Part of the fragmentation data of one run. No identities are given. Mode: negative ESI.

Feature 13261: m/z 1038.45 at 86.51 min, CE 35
1020.85:224 991.64:308 918.73:375 796.34:883 780.52:999 779.89:218 744.59:212 702.17:439 700.05:287 538.27:410

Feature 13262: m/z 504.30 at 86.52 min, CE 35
486.27:225 485.56:199 476.15:76 460.04:382 458.90:69 458.16:912 442.44:75 418.14:119 392.97:78 279.35:999

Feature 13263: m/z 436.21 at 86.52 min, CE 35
417.41:100 392.36:977 330.23:60 298.29:111 286.25:999 285.34:135 272.29:265 271.30:88 240.20:94 159.92:63

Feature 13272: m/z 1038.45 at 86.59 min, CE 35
1020.22:233 994.20:431 796.50:437 780.35:999 778.28:230 752.10:68 744.31:84 538.37:450 537.75:105 520.10:121

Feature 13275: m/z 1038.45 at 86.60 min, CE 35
1021.25:271 797.40:519 796.31:366 781.44:999 780.49:714 736.74:316 539.25:257 538.33:780 520.20:396 486.37:247

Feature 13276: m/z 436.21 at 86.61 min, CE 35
417.39:51 392.26:881 298.27:121 286.20:999 285.32:95 272.20:314 271.22:95 254.34:79 240.18:61 160.02:60

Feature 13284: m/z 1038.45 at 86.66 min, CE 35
1020.47:195 994.46:239 796.31:501 780.41:995 778.38:263 736.30:124 538.32:999 520.28:187 504.50:140 486.22:143

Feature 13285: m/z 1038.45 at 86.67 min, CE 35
994.50:174 797.35:345 796.31:565 781.48:192 780.58:999 779.88:310 737.47:202 736.39:170 539.37:242 538.28:777

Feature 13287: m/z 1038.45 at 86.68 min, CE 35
798.32:677 797.37:551 796.29:344 782.38:944 781.25:999 780.33:469 737.50:321 540.34:478 538.22:632 486.48:321

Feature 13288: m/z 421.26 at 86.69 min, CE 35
405.20:161 403.21:510 377.40:355 376.68:280 375.13:939 357.40:999 341.26:156 339.25:323 325.28:343 321.18:316

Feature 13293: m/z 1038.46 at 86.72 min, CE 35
995.53:83 994.52:85 796.30:397 781.39:196 780.32:999 778.28:110 752.56:80 736.26:167 538.25:514 520.18:140

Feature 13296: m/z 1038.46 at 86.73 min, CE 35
996.52:608 798.38:490 797.38:277 782.42:999 781.48:788 738.83:431 737.36:402 736.55:352 540.39:430 539.28:277

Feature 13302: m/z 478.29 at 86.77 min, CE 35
281.30:999

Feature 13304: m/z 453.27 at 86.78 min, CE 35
435.15:64 407.34:999 255.29:57

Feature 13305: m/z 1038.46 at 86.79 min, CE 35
797.15:645 782.20:450 781.29:834 780.39:536 737.59:298 540.40:426 539.21:959 538.27:999 504.11:308 486.38:327

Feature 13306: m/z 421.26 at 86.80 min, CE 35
403.37:999 402.46:219 389.60:217 377.49:391 376.62:223 375.02:357 357.26:801 347.20:156 339.44:528 325.46:482

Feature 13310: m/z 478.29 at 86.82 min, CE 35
281.31:999

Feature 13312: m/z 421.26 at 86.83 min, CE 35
403.24:695 393.17:107 389.52:105 377.89:139 377.18:836 374.99:585 357.28:999 341.41:329 339.21:430 325.33:735

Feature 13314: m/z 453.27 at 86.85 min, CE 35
435.14:68 407.39:999 255.26:44 175.02:33

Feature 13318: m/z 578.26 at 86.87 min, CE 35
561.59:343 560.62:758 559.40:459 542.28:407 534.38:999 532.12:564 511.09:299 339.15:369 325.17:381 267.95:299

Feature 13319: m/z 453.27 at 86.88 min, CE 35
435.18:54 407.37:999 255.28:45

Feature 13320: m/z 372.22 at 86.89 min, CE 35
328.27:999 313.32:51 296.31:250

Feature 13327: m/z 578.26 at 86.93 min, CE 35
561.45:402 560.31:683 541.56:230 534.48:352 533.82:407 532.25:999 468.46:282 435.47:290 339.28:352 315.04:235

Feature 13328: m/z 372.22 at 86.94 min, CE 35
328.32:999 313.33:65 296.24:279

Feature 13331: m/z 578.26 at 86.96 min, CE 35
562.30:456 561.52:817 560.90:885 535.36:999 533.31:696 519.33:470 493.26:746 447.45:489 319.01:433 255.26:591

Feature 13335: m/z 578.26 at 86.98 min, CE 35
561.37:366 545.52:352 543.82:248 535.41:205 530.29:219 518.41:999 500.56:267 393.17:242 362.44:226 175.11:323

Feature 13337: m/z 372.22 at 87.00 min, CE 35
328.25:999 313.29:61 296.34:266

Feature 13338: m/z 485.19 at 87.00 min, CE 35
469.48:194 417.14:556 399.12:617 357.23:149 355.30:710 339.32:803 313.26:391 311.30:215 280.24:172 175.05:999

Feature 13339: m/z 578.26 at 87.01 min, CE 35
570.00:459 562.52:402 561.48:999 560.78:531 546.82:420 536.77:458 535.45:824 518.21:924 493.27:409 248.09:422

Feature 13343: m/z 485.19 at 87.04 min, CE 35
417.31:378 416.70:121 399.07:640 369.30:145 357.19:164 355.25:741 339.25:574 313.17:272 283.35:139 175.02:999

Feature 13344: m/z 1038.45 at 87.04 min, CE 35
1020.77:92 994.42:214 992.59:117 796.40:530 780.31:999 736.48:241 650.69:96 538.19:769 504.16:216 486.17:131

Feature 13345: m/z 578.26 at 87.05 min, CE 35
569.94:573 563.65:541 561.49:999 549.43:234 541.41:338 535.48:482 520.45:237 518.30:264 493.21:275 340.33:622

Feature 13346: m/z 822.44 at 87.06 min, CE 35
803.95:999 777.02:288 776.02:300 761.34:321 744.37:717 739.88:502 726.65:335 682.97:289 668.40:269 384.76:413

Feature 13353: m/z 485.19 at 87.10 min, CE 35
469.42:125 417.22:504 399.06:836 369.31:119 357.30:270 355.30:896 339.33:662 313.28:420 311.26:167 175.02:999

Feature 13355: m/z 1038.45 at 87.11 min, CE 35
1020.27:204 1004.66:99 994.56:400 804.86:109 796.45:687 780.33:999 736.49:477 684.51:104 538.34:582 504.48:127

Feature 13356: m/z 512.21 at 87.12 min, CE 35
495.18:349 494.47:488 493.30:620 484.43:519 476.33:556 468.28:631 465.41:584 452.09:661 450.29:419 210.01:999

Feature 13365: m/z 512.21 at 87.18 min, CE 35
494.82:796 493.66:444 467.45:167 466.40:431 452.17:999 450.14:136 424.12:214 404.15:118 324.18:231 209.91:601

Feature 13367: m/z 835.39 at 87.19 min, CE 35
817.22:636 791.23:584 788.60:999 774.41:256 703.35:252 664.11:523 526.16:525 475.28:352 295.39:245 276.26:342

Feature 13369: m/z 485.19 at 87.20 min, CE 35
417.01:444 399.02:398 357.35:238 355.26:781 339.24:593 338.53:155 329.27:243 313.17:391 299.14:137 175.03:999

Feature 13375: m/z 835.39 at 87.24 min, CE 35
818.23:347 817.56:270 816.63:999 804.40:648 802.49:179 788.95:359 774.64:243 504.03:239 425.50:274 372.96:265

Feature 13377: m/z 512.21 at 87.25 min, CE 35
495.01:220 493.27:410 452.05:999 451.12:345 436.31:171 394.37:327 336.37:158 288.16:189 266.10:260 209.69:391

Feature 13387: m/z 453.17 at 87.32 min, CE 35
417.19:92 407.51:769 406.89:91 399.01:165 381.25:66 357.22:57 355.24:513 339.22:165 313.22:80 174.94:999

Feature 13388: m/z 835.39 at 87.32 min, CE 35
817.47:633 803.73:327 788.61:527 776.80:236 775.50:495 774.55:999 747.22:625 690.73:348 651.18:356 295.28:650

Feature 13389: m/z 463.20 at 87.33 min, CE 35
457.06:399 448.32:613 447.38:976 445.41:999 427.16:213 417.23:393 399.00:633 355.40:343 295.26:549 211.31:181

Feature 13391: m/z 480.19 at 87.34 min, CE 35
461.31:999 434.11:437 433.40:340 420.50:345 417.19:335 399.10:369 355.22:565 282.23:970 281.24:321 174.89:371

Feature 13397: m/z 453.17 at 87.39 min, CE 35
417.06:76 407.38:484 399.06:214 381.28:40 357.18:77 355.27:457 339.24:138 313.23:69 311.28:50 174.95:999

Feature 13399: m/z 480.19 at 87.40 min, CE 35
463.27:229 434.67:437 433.61:300 417.49:298 399.12:999 355.30:902 339.30:658 331.13:242 282.44:550 175.05:678

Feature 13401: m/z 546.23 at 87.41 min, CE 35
528.50:188 508.05:209 399.13:534 369.22:248 355.43:517 339.25:999 337.28:186 313.31:429 299.32:180 175.02:639

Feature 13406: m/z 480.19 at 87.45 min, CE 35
463.67:126 462.55:146 433.38:339 417.14:439 399.01:357 381.02:129 355.20:999 339.28:420 282.34:281 175.08:728

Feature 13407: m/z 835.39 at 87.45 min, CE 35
800.38:513 792.50:297 790.79:267 775.41:199 747.70:238 673.12:232 531.72:470 506.14:999 452.09:185 351.18:201

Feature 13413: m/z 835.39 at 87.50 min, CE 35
791.68:370 791.05:382 774.88:471 773.45:413 751.78:377 696.40:494 683.57:471 653.57:481 623.86:467 506.10:999

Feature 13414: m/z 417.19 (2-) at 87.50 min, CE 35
399.11:345 373.40:310 357.30:163 355.26:459 325.10:105 313.36:171 311.31:113 299.29:841 297.19:999 273.35:92

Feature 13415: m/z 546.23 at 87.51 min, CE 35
528.16:256 508.24:376 416.92:361 399.13:822 369.32:400 357.23:307 355.45:797 339.37:648 312.95:276 174.98:999

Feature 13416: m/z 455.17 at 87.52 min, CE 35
408.45:110 400.18:97 399.05:154 357.22:79 356.23:117 355.23:361 339.24:132 313.24:72 176.07:98 174.99:999

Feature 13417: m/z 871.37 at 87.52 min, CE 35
827.32:999 817.45:199 808.64:226 800.41:410 785.61:333 762.41:269 753.43:176 727.63:184 660.15:464 573.38:441

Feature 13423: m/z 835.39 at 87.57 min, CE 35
817.62:350 790.70:340 695.99:328 665.02:231 645.56:237 638.66:228 529.52:212 506.11:999 355.19:317 285.42:271

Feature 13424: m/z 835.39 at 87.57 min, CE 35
819.61:654 800.55:593 793.52:486 790.66:894 631.20:688 598.55:541 595.67:999 520.35:619 505.83:435 410.38:809

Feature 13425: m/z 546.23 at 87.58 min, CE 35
508.12:331 416.65:432 398.93:282 357.29:276 355.30:999 339.35:438 337.43:205 313.36:203 209.34:194 174.94:839

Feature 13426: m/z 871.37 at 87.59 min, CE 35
853.47:958 794.53:322 779.04:639 751.07:453 708.36:741 599.05:268 558.31:279 495.52:999 420.30:272 397.16:703

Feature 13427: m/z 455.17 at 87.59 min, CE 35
417.14:97 408.45:93 400.10:97 399.10:156 357.31:130 356.25:172 355.26:395 339.22:136 175.96:105 174.98:999

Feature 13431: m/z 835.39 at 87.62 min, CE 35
793.28:962 791.53:825 757.55:351 718.46:339 660.52:352 654.99:403 629.25:610 613.65:999 507.15:959 373.09:323

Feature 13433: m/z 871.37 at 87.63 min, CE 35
853.89:627 852.55:999 834.37:403 804.54:500 728.46:501 599.32:788 564.56:901 505.62:440 497.46:403 300.22:519

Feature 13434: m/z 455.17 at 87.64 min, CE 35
417.23:94 408.48:104 399.03:172 357.19:102 356.18:100 355.23:372 339.22:175 313.25:79 176.01:70 175.03:999

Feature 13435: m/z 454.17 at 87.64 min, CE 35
418.00:118 407.41:126 400.19:179 399.12:141 356.36:362 355.31:172 340.28:111 339.26:95 175.99:232 175.08:999

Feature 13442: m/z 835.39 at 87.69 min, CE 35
835.75:529 817.15:999 815.95:503 791.66:475 790.35:390 773.50:602 734.53:735 623.48:616 577.18:371 243.32:690

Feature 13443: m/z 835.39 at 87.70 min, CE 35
819.30:999 791.54:720 790.49:524 777.43:725 726.65:236 717.20:839 633.31:475 528.30:264 496.23:294 329.20:375

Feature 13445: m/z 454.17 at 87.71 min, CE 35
408.45:73 407.32:65 400.06:207 358.20:80 356.26:540 355.32:68 340.36:119 314.34:92 176.00:290 174.98:999

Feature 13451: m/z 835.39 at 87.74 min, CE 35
800.92:600 791.41:546 783.32:397 715.55:999 697.56:567 516.82:488 513.44:451 503.85:400 500.58:614 339.24:368

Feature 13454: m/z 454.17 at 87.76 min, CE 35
417.05:63 407.38:105 400.14:127 399.11:136 356.26:272 355.21:244 340.31:105 339.44:92 176.03:179 174.93:999

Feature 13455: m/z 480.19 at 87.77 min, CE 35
463.25:327 418.47:399 417.30:333 399.09:337 358.30:313 356.34:899 355.23:333 339.34:639 255.34:999 175.04:854

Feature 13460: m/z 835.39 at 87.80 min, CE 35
817.72:519 798.57:573 773.53:477 731.46:999 729.25:450 677.80:414 609.51:465 471.24:538 339.32:412 299.18:905

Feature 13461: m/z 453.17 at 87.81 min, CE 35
417.14:84 407.37:150 399.06:179 381.31:41 357.32:77 355.29:410 339.26:160 313.26:62 311.30:38 174.94:999

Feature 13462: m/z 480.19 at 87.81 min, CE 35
433.57:141 417.24:217 416.61:311 398.57:220 355.13:458 339.22:299 313.12:150 283.29:278 255.37:999 175.02:878

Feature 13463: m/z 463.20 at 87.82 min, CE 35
448.53:325 447.41:853 446.76:650 445.41:569 419.32:192 417.22:506 399.03:873 339.23:999 295.35:327 174.99:248

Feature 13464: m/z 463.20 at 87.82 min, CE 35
448.49:277 447.35:999 446.38:150 445.35:166 418.11:250 400.06:305 340.36:170 337.21:92 295.26:134 208.97:152

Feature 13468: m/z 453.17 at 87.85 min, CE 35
417.11:91 407.35:225 399.17:211 381.19:61 357.18:64 355.22:504 339.22:162 313.34:78 311.29:35 174.94:999

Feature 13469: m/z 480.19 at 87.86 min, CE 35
460.92:166 435.18:354 433.55:244 399.23:228 398.47:225 357.40:162 355.24:751 339.30:698 255.33:999 174.90:698

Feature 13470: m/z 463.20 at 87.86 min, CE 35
447.44:999 445.52:373 419.17:159 417.14:657 398.91:322 357.26:100 355.38:167 339.38:371 281.31:101 175.09:185

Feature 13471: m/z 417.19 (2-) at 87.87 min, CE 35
399.08:783 373.29:343 357.28:266 355.21:582 339.26:107 329.40:118 313.13:137 299.28:999 297.27:740 273.10:120

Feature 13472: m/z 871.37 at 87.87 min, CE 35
835.74:999 828.84:211 827.50:678 815.74:258 800.33:360 756.42:186 742.23:264 482.18:441 445.36:332 305.92:348

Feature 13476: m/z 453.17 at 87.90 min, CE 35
417.30:84 407.34:315 399.07:233 381.28:65 357.28:43 355.23:457 339.26:131 313.19:89 299.28:35 175.00:999

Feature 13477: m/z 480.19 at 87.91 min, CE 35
463.73:135 462.42:171 461.26:178 417.16:228 399.23:214 355.35:467 339.24:303 255.32:999 229.25:146 175.02:680

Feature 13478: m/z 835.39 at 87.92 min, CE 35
835.33:403 820.97:379 800.19:385 791.49:786 790.59:822 775.80:349 729.30:489 598.30:529 506.09:999 504.69:445

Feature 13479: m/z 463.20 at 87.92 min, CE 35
448.35:582 447.36:999 445.34:870 444.28:464 419.09:727 417.06:941 357.35:313 339.23:681 295.29:601 209.00:367

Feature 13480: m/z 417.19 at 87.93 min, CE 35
399.25:600 373.31:334 371.04:160 357.28:269 355.31:407 313.07:150 311.29:95 299.29:692 297.31:999 273.32:94

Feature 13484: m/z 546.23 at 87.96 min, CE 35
508.17:279 417.14:194 399.20:670 357.24:216 355.21:999 339.14:791 337.34:142 313.19:193 311.13:208 175.03:738

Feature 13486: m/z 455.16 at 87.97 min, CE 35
417.13:114 409.44:183 408.37:308 399.13:180 357.32:101 356.35:69 355.25:367 339.25:143 313.25:50 174.95:999

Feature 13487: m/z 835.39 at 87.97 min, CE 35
818.32:312 799.61:428 790.52:626 770.68:385 739.83:415 661.53:264 563.38:405 506.11:999 451.59:283 437.16:509

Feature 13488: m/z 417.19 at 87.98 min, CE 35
399.10:999 387.52:186 373.35:994 371.06:186 357.31:239 355.21:312 339.18:270 299.32:823 297.21:704 273.30:194

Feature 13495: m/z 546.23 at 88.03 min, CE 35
508.14:430 500.50:352 499.76:341 417.13:796 399.13:974 355.24:999 339.18:791 311.35:327 295.39:364 175.10:938

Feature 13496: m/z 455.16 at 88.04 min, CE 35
417.25:103 409.42:324 408.34:511 400.25:104 399.01:163 357.39:108 355.19:305 340.23:70 339.27:116 175.05:999

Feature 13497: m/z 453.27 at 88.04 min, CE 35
435.08:41 417.10:109 407.37:999 399.07:181 381.30:33 357.30:59 355.26:378 339.31:133 313.20:73 174.94:944

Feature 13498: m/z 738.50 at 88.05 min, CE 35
720.14:54 476.51:170 279.34:999

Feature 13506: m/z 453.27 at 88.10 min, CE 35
435.14:44 417.27:46 407.36:999 399.01:98 355.32:217 339.33:101 175.06:505

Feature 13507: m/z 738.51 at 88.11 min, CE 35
720.27:47 694.51:44 476.52:156 279.29:999

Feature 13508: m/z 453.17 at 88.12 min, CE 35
437.29:183 436.29:117 409.35:999 408.37:814 407.67:175 399.12:161 355.23:601 339.31:147 313.17:126 175.01:779

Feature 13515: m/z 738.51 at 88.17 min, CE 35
476.30:107 279.27:999

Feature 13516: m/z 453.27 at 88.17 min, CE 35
435.08:49 407.37:999 399.11:48 355.30:95 339.33:54 175.03:227

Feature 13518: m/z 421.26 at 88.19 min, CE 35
403.18:589 377.21:999 375.09:236 359.22:124 357.39:455 339.29:217 325.27:222 321.27:107 241.09:198 209.09:317

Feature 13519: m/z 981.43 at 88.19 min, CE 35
963.13:493 962.52:409 739.21:999 723.46:784 679.33:527 670.62:600 653.25:561 503.56:483 481.35:406 447.41:439

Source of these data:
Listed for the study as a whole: Petroselinum crispum, blank sample
MS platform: LTQ-FT (Thermo Fisher Scientific)
This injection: organism: Petroselinum crispum; treatment: cultivation shelf grown; cultivar: Paramount; tissue: root
Study: LC-MS analysis of parsley
